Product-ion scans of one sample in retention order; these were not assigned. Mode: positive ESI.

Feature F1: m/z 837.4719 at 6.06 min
"MZ","Relative intensity"
"271.1288","100"
"384.2118","81"
"469.2642","47"
"385.2155","17"
"272.1319","15"
"284.1609","15"
"369.2123","15"
"270.1446","13"
"470.2675","13"
"356.2171","12"
"142.0872","12"
"383.2280","12"
"257.1114","9"
"370.2017","9"
"468.2824","6"
"455.2494","5"
"328.1855","4"

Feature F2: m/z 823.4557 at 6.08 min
"MZ","Relative intensity"
"257.1129","100"
"370.1967","95"
"455.2493","54"
"371.2002","20"
"342.2014","20"
"369.2109","14"
"456.2538","14"
"258.1168","13"
"284.1593","12"
"128.0716","8"
"266.1501","5"
"343.2045","3"

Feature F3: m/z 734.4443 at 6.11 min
"MZ","Relative intensity"
"370.1967","100"
"455.2502","88"
"257.1125","78"
"645.4274","57"
"215.1757","55"
"270.1441","34"
"369.2120","33"
"271.1307","26"
"456.2537","25"
"646.4358","24"
"409.2798","23"
"371.2009","22"
"383.2278","22"
"468.2795","20"
"384.2169","20"
"342.2017","18"
"469.2665","18"
"730.9324","11"
"324.2266","11"
"201.1603","10"
"216.1776","10"
"410.2829","9"
"731.4380","8"
"284.1576","8"
"631.4124","8"
"128.0719","8"
"258.1176","8"
"730.4345","7"
"553.3339","7"
"325.2298","6"
"470.2713","6"
"385.2246","6"
"272.1428","6"
"211.1446","5"
"457.2589","5"
"256.1300","5"

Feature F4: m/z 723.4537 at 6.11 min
"MZ","Relative intensity"
"370.1971","100"
"455.2495","85"
"257.1131","79"
"369.2121","67"
"409.2794","54"
"324.2269","41"
"271.1287","30"
"215.1755","25"
"371.1992","24"
"456.2543","24"
"284.1582","24"
"342.2003","16"
"410.2836","16"
"692.4368","13"
"384.2110","12"
"211.1435","12"
"469.2647","11"
"631.4132","10"
"258.1145","9"
"201.1600","9"
"325.2335","7"
"411.2711","7"
"266.1475","6"
"632.4205","6"
"343.2054","6"
"372.1994","6"
"693.4372","6"
"102.0573","6"
"579.3495","6"
"272.1305","5"
"128.0705","5"
"623.4504","5"
"341.2154","5"
"457.2543","4"
"281.1349","4"
"142.0877","4"

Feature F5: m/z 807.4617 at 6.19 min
"MZ","Relative intensity"
"257.1129","100"
"370.1962","88"
"455.2496","54"
"268.1649","19"
"342.2025","18"
"371.1990","17"
"258.1169","15"
"353.2175","14"
"456.2523","12"
"128.0708","6"
"169.0970","6"
"271.1275","4"
"354.2217","3"
"343.2071","3"
"102.0557","3"

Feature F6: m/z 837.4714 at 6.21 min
"MZ","Relative intensity"
"271.1283","100"
"384.2119","84"
"469.2642","52"
"369.2131","15"
"385.2159","15"
"272.1322","14"
"284.1597","13"
"470.2670","13"
"356.2165","13"
"142.0871","10"
"257.1123","7"
"370.1982","7"
"455.2488","5"
"266.1489","4"
"328.1862","3"
"102.0570","3"

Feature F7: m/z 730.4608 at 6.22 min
"MZ","Relative intensity"
"271.1280","100"
"384.2119","99"
"469.2645","92"
"409.2796","65"
"369.2118","61"
"324.2274","38"
"215.1753","30"
"470.2677","23"
"385.2147","21"
"284.1593","21"
"692.4338","17"
"410.2829","16"
"370.2059","15"
"356.2177","13"
"272.1312","12"
"142.0867","12"
"211.1438","11"
"455.2494","9"
"325.2299","8"
"257.1133","8"
"693.4362","7"
"623.4495","7"
"383.2277","5"
"341.2181","5"
"216.1785","5"
"328.1868","4"
"266.1505","4"
"381.2854","4"
"471.2717","4"
"579.3503","4"
"102.0567","4"
"411.2850","3"

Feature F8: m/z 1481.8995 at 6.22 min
"MZ","Relative intensity"
"1481.9028","100"
"469.2705","1"
"1197.7628","1"
"1479.8964","1"
"749.9454","1"
"749.4343","1"
"837.4664","1"
"750.4276","1"
"1198.7456","1"

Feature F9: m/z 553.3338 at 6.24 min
"MZ","Relative intensity"
"256.1284","100"
"369.2128","23"
"128.0710","17"
"101.0722","15"
"257.1319","12"
"370.2155","6"
"242.1490","5"
"271.1301","4"
"214.1536","4"
"341.2172","4"
"468.2839","4"

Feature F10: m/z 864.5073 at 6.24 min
"MZ","Relative intensity"
"634.3895","100"
"440.2497","62"
"355.1967","53"
"653.3630","40"
"635.3921","36"
"296.1949","27"
"809.4518","26"
"256.1286","25"
"441.2533","23"
"612.4062","19"
"454.2642","16"
"724.3990","15"
"381.2510","13"
"654.3657","13"
"626.4194","13"
"568.3039","12"
"810.4515","11"
"356.1959","11"
"531.2903","9"
"613.4095","8"
"667.3770","7"
"636.3925","7"
"232.1659","7"
"442.2615","6"
"725.3993","6"
"211.1429","6"
"297.1958","6"
"569.3117","6"
"327.2029","5"
"214.1536","5"
"185.0929","5"
"215.1379","5"
"655.3663","5"
"509.3095","5"
"627.4230","5"
"257.1312","5"

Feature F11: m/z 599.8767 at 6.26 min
"MZ","Relative intensity"
"271.1290","100"
"384.2123","71"
"201.1602","49"
"483.2837","43"
"385.2154","19"
"142.0864","17"
"256.1293","13"
"272.1316","12"
"223.1429","12"
"369.2109","11"
"484.2840","11"
"356.2191","11"
"568.3361","11"
"468.2829","9"
"215.1767","8"
"324.2271","8"
"409.2812","6"
"202.1629","6"
"243.1348","6"
"213.1571","5"
"102.0562","5"
"211.1458","4"
"298.2129","4"
"317.2090","4"
"569.3376","4"
"114.0926","4"
"215.1394","4"
"431.2559","3"
"485.2910","3"
"469.2746","3"
"590.3174","3"

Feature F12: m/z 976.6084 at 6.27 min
"MZ","Relative intensity"
"483.2805","100"
"384.2110","92"
"568.3341","58"
"271.1277","41"
"484.2828","27"
"569.3357","24"
"409.2798","21"
"385.2160","20"
"324.2260","16"
"356.2175","8"
"410.2816","7"
"272.1335","7"
"353.2138","6"
"142.0859","6"
"211.1431","5"
"298.2115","5"
"570.3330","4"
"386.2220","4"
"325.2287","4"
"342.1982","3"

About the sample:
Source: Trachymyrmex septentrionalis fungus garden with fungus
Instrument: maXis
Extract: dichloromethane-methanol 2:1
Strain: JKS1884
Material: fungus garden
Method: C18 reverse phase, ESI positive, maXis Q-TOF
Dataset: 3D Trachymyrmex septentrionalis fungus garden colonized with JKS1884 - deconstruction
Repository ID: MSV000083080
